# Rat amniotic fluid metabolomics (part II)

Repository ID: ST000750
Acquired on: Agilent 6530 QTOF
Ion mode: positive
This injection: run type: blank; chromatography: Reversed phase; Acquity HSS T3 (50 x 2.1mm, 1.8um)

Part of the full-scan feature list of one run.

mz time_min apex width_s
125.986 0.50 1.4e6 4
84.960 0.50 4.4e5 4
214.918 0.50 1.7e5 4
167.012 0.50 1.1e5 4
255.944 0.50 5.9e4 4
344.876 0.50 2.9e4 4
129.979 0.50 2.8e4 4
110.009 0.51 1.2e6 4
151.035 0.51 5.8e5 4
239.967 0.51 2.0e5 4
223.989 0.51 1.9e5 3
198.940 0.51 1.6e5 4
225.987 0.51 5.8e4 3
224.990 0.51 5.5e4 3
328.898 0.51 4.0e4 4
182.963 0.51 3.2e4 3
265.015 0.52 2.8e4 4
147.113 0.52 2.8e4 3
152.947 0.53 2.9e4 3
288.922 0.54 5.1e4 2
272.945 0.54 3.0e4 2
226.952 0.55 2.1e5 2
90.977 0.55 1.1e5 2
242.926 0.55 8.7e4 2
158.964 0.55 7.4e4 2
362.927 0.55 3.1e4 2
216.923 0.57 5.2e4 2
296.066 0.60 4.0e4 2
280.092 0.60 3.9e4 2
118.066 0.62 3.7e5 3
193.132 0.62 2.2e5 2
221.163 0.62 6.7e4 2
151.122 0.62 3.1e4 2
61.023 0.63 5.4e5 2
114.046 0.63 7.7e4 3
121.051 0.63 6.0e4 2
136.027 0.63 5.2e4 2
279.169 0.63 3.7e4 2
146.096 0.64 4.7e4 2
132.056 0.65 1.7e5 2
129.045 0.65 3.4e4 2
353.016 0.66 3.2e4 2
629.142 0.67 4.4e4 2
315.079 0.72 1.4e6 6
331.052 0.72 2.0e5 7
629.152 0.72 1.0e5 4
645.125 0.72 4.6e4 4
623.136 0.76 3.6e4 5
293.098 0.77 4.2e6 11
160.060 0.77 3.9e4 9
235.092 0.80 7.5e4 9
189.087 0.81 4.5e4 13
84.044 0.84 3.4e4 4
130.050 0.85 3.6e5 4
152.034 0.85 6.4e4 3
118.086 0.87 9.4e5 5
72.081 0.87 6.9e5 5
204.123 0.91 4.3e5 3
276.828 0.92 5.7e4 3
130.083 0.93 9.2e4 5
150.058 0.96 6.2e5 5
133.031 0.96 9.2e4 5
104.052 0.96 5.4e4 5
169.035 0.97 6.5e5 4
148.043 0.98 2.8e4 7
215.015 1.00 8.7e4 4
221.094 1.00 2.9e4 4
229.154 1.02 3.9e4 33
137.045 1.04 2.4e5 9
159.027 1.05 4.4e4 5
123.055 1.05 4.3e4 5
175.000 1.05 3.6e4 5
130.050 1.15 1.9e5 5
152.032 1.15 4.3e4 5
129.052 1.17 1.2e5 14
182.080 1.28 1.1e6 6
165.054 1.28 1.8e5 6
136.075 1.29 8.8e4 5
132.102 1.47 4.0e6 12
86.097 1.47 1.8e6 14
154.084 1.47 3.1e4 11
218.139 1.60 6.1e4 6
131.075 1.66 1.1e5 6
153.066 1.76 4.2e4 14
162.059 1.83 3.2e6 9
233.127 2.01 3.5e4 7
229.641 2.08 3.0e4 6
176.074 2.12 3.4e4 7
209.093 2.16 9.7e4 8
125.987 2.35 6.8e4 44
247.094 2.45 3.0e4 4
188.033 2.47 5.6e4 7
166.052 2.47 4.2e6 8
120.048 2.47 9.0e5 8
149.025 2.47 3.7e4 8
122.057 2.62 7.4e4 5
232.155 2.77 5.0e4 15
174.053 3.04 5.4e4 7
152.071 3.04 3.9e4 7
157.084 3.41 6.1e4 6
181.072 3.45 1.7e5 7
355.701 3.48 3.8e4 4
231.171 3.53 5.7e4 8
205.098 3.57 2.9e6 6
188.071 3.57 1.3e6 7
189.070 3.57 5.3e5 6
409.188 3.57 9.2e4 5
227.080 3.57 8.8e4 8
207.218 3.57 5.8e4 2
157.084 3.76 1.5e5 6
220.120 3.86 2.7e5 4
207.111 3.89 6.7e4 6
247.145 4.09 1.8e5 5
269.127 4.09 4.4e4 9
181.073 4.21 3.2e5 5
172.133 4.25 5.9e4 5
210.044 4.29 2.9e4 9
157.084 4.33 5.4e4 5
181.072 4.39 4.9e4 5
136.074 4.45 2.3e5 5
114.092 4.45 1.4e5 5
249.158 4.45 3.1e4 4
246.170 4.56 5.6e4 5
261.145 4.57 7.9e4 9
210.044 4.68 3.0e4 8
351.525 4.78 2.6e5 4
202.048 4.78 1.0e5 7
526.783 4.78 9.6e4 4
180.066 4.78 9.3e4 7
105.034 4.78 3.9e4 7
364.174 4.78 3.4e4 4
275.497 4.89 4.3e4 4
228.063 4.91 3.1e4 5
379.220 4.94 3.7e4 4
358.210 4.96 3.1e4 4
125.987 5.08 1.3e5 157
84.960 5.11 4.2e4 157
263.126 5.22 3.0e4 3
288.212 5.24 3.4e4 4
244.674 5.24 2.6e5 3
488.327 5.24 2.9e4 4
121.051 5.29 1.1e6 6
139.062 5.29 1.1e6 6
268.005 5.35 3.5e4 7
448.734 5.71 7.7e4 4
387.202 5.82 3.0e4 6
195.089 5.87 8.3e5 4
305.158 6.00 5.8e4 4
160.134 6.32 4.6e4 5
510.305 6.39 1.4e5 4
299.173 6.43 1.7e5 4
276.043 6.49 5.3e4 5
254.060 6.49 3.5e4 5
334.692 6.57 3.9e5 4
379.205 6.60 1.9e5 7
757.400 6.61 3.0e4 6
197.115 6.62 7.7e4 4
371.681 6.63 1.4e5 4
245.187 6.63 6.9e4 4
349.185 7.03 1.3e5 4
352.865 7.03 5.8e4 4
256.016 7.14 3.8e4 5
355.860 7.42 2.8e4 6
359.526 7.60 3.0e4 4
256.110 7.93 4.1e4 5
393.211 7.94 1.8e5 4
279.171 7.94 6.9e4 5
371.228 7.94 3.0e4 4
354.195 8.17 1.7e5 5
530.788 8.17 1.1e5 5
541.778 8.17 3.3e4 6
348.191 8.17 3.3e4 5
549.788 8.35 1.2e6 5
379.510 8.35 9.0e4 5
366.862 8.35 5.1e4 5
550.489 8.35 4.3e4 2
560.778 8.35 3.8e4 4
176.071 8.40 4.3e4 5
182.565 8.49 7.6e4 8
329.140 8.50 4.9e5 5
283.134 8.50 2.2e5 5
311.129 8.50 2.1e5 5
715.274 8.50 1.7e5 4
285.149 8.50 1.2e5 5
369.132 8.50 1.0e5 6
712.264 8.50 9.6e4 4
267.139 8.50 7.8e4 6
539.193 8.50 7.4e4 5
343.155 8.50 3.8e4 5
239.143 8.50 3.4e4 5
366.123 8.51 7.2e4 6
386.636 8.51 2.8e4 6
234.079 8.53 3.9e4 7
421.892 8.60 4.3e4 4
437.237 8.75 1.7e5 4
415.255 8.75 2.9e4 4
331.155 8.92 4.2e4 5
303.160 8.92 3.2e4 5
768.849 9.22 4.4e4 4
475.272 9.33 5.0e4 4
121.051 9.35 4.6e4 2
481.263 9.46 1.4e5 4
286.202 9.56 1.3e5 5
279.085 9.93 4.1e4 5
239.092 9.94 5.8e4 5
404.556 10.06 1.0e6 5
606.330 10.06 7.3e5 5
417.205 10.06 9.1e4 5
405.064 10.06 5.7e4 3
398.552 10.06 4.9e4 5
617.320 10.06 3.9e4 4
313.156 10.06 3.8e4 5
525.289 10.11 8.8e4 4
452.738 10.22 7.9e4 7
229.142 10.22 6.8e4 5
471.738 10.29 2.1e5 4
327.477 10.29 4.6e4 4
229.142 10.36 6.1e4 5
190.086 10.41 3.9e4 5
277.096 10.52 3.4e4 5
233.079 10.64 2.8e4 5
569.316 10.69 4.3e4 4
217.048 11.16 5.5e4 5
288.218 11.72 8.3e4 5
576.901 11.76 2.9e4 5
577.101 11.76 4.7e4 6
577.301 11.76 4.3e4 6
721.125 11.76 4.0e4 6
721.375 11.76 3.8e4 5
528.280 11.86 3.2e5 5
365.171 11.86 6.4e4 5
572.626 12.15 2.9e4 6
686.950 12.16 5.1e4 6
686.751 12.16 4.6e4 6
687.151 12.16 3.7e4 6
682.349 12.74 3.0e4 5
682.100 12.75 3.3e4 5
723.028 12.77 1.0e5 5
718.867 12.90 4.6e4 4
259.095 13.06 8.5e4 5
219.102 13.06 3.5e4 5
245.115 13.07 6.3e4 5
464.192 13.15 3.2e4 5
259.085 13.36 4.1e4 5
631.009 13.57 5.8e4 5
363.218 13.87 3.2e4 5
385.200 13.88 3.2e4 6
314.234 14.00 7.6e4 6
213.147 14.64 4.1e4 7
141.959 14.89 3.5e4 683
245.080 15.01 3.6e4 4
357.205 15.30 2.9e4 5
316.250 15.36 1.7e5 5
585.272 15.37 1.4e5 5
352.043 15.62 2.8e4 5
138.550 15.72 5.1e4 5
181.085 15.72 4.6e4 5
160.545 15.72 4.1e4 5
263.090 15.73 3.0e5 5
223.097 15.73 2.3e5 5
155.542 15.78 7.7e4 5
231.102 15.78 3.4e4 5
499.145 15.78 3.6e4 4
315.055 15.78 3.3e4 5
135.029 15.78 3.1e4 5
310.077 15.78 2.9e4 5
167.085 15.86 4.9e4 5
265.085 15.86 4.9e4 5
121.051 15.88 5.3e4 2
282.205 16.16 4.3e4 6
250.178 16.17 2.9e4 6
409.163 16.48 8.7e4 5
333.168 17.31 3.2e4 5
303.121 17.59 2.9e4 5
286.145 17.83 2.9e5 5
308.127 17.83 1.7e5 6
593.263 17.83 7.0e4 4
368.280 17.90 4.0e4 5
239.162 17.99 5.9e4 5
344.280 17.99 5.9e4 5
294.113 18.05 5.3e5 5
337.106 18.19 4.8e5 5
149.060 18.19 3.5e4 5
633.256 18.37 3.1e4 5
302.215 18.44 5.2e4 5
319.074 18.54 5.2e4 5
583.255 18.69 5.6e4 5
291.121 18.73 1.8e5 4
251.129 18.73 1.6e5 5
174.560 18.73 5.1e4 5
152.565 18.73 3.9e4 5
249.183 18.86 4.0e4 5
143.560 18.91 6.5e4 5
286.112 18.91 4.0e4 5
466.318 18.97 3.7e4 5
252.636 18.97 2.9e4 5
370.296 19.03 6.0e4 5
249.183 19.11 4.0e4 5
512.336 19.44 4.7e4 5
275.645 19.44 3.4e4 5
445.332 19.55 4.5e4 4
503.336 19.55 4.2e4 5
331.189 19.62 5.3e4 5
235.169 19.71 3.3e4 5
167.013 19.71 3.2e4 596
252.128 19.86 3.1e4 3
252.127 19.88 3.1e4 5
481.354 19.89 3.4e5 4
503.335 19.89 2.1e5 5
983.679 19.89 1.1e5 4
565.305 19.89 7.6e4 5
606.331 19.89 3.9e4 5
372.311 19.95 3.2e4 5
301.142 20.09 8.9e4 5
167.024 20.10 3.3e4 2
463.234 20.20 5.0e4 5
531.220 20.20 4.4e4 5
305.137 20.25 9.3e4 5
432.312 20.35 1.6e5 5
472.304 20.35 1.0e5 5
414.301 20.35 1.0e5 5
488.269 20.35 8.1e4 5
365.137 20.50 7.4e4 9
300.290 20.55 5.0e4 4
301.142 20.67 2.2e5 5
450.323 20.73 8.0e4 5
472.305 20.73 4.2e4 4
244.639 20.73 3.7e4 5
432.313 20.73 3.2e4 4
335.127 20.75 6.9e4 4
301.142 20.84 2.9e5 4
279.160 20.84 3.1e4 4
239.164 20.97 5.7e4 4
424.343 21.04 2.4e5 4
293.209 21.12 3.2e4 6
167.013 21.15 3.2e4 109
339.251 21.19 3.0e4 4
373.235 21.20 4.1e4 4
400.343 21.31 1.6e5 4
468.309 21.31 5.9e4 4
490.291 21.31 3.6e4 4
253.632 21.32 4.2e4 4
269.209 21.37 6.5e4 4
84.960 21.40 1.4e5 610
125.987 21.42 4.4e5 675
293.209 21.48 2.9e4 4
583.255 21.49 5.2e4 5
645.296 21.49 3.5e4 5
426.359 21.50 2.9e5 3
319.225 21.50 1.7e5 4
279.232 21.50 1.2e5 3
468.310 21.56 5.7e5 4
490.292 21.56 4.5e5 4
253.632 21.56 2.9e5 4
487.281 21.56 5.5e4 3
542.324 21.60 2.8e4 4
357.279 21.62 6.4e4 3
351.188 21.62 3.3e4 4
335.221 21.63 8.0e4 3
351.186 21.63 3.7e4 4
516.307 21.65 5.5e4 4
494.325 21.66 6.8e4 4
266.640 21.66 4.4e4 5
309.204 21.71 1.3e6 4
199.169 21.71 9.0e4 4
111.117 21.71 7.1e4 4
371.175 21.71 3.9e4 4
595.417 21.71 3.6e4 3
319.225 21.71 6.9e4 4
357.279 21.72 8.5e4 3
415.283 21.72 7.3e4 4
518.324 21.74 1.2e5 6
540.306 21.74 9.6e4 6
278.639 21.74 6.4e4 6
321.240 21.75 5.7e4 7
303.231 21.75 3.5e4 4
343.224 21.76 8.4e4 4
367.226 21.76 3.1e4 9
542.324 21.76 2.2e5 3
564.307 21.76 1.6e5 4
290.639 21.76 1.2e5 3
280.158 21.76 1.2e5 4
239.132 21.76 4.6e4 4
380.257 21.76 4.4e4 6
339.159 21.76 4.4e4 4
482.325 21.81 3.1e4 4
504.308 21.81 3.1e4 3
428.374 21.82 5.8e4 3
494.325 21.83 6.4e5 4
516.306 21.83 5.2e5 5
266.640 21.83 3.0e5 5
513.298 21.83 7.0e4 3
303.232 21.87 8.3e4 3
343.225 21.87 8.3e4 3
431.316 21.89 6.7e4 3
609.340 21.89 5.8e4 3
453.297 21.89 3.8e4 3
526.306 21.93 3.4e4 3
542.323 21.94 5.4e5 4
520.340 21.95 1.2e6 3
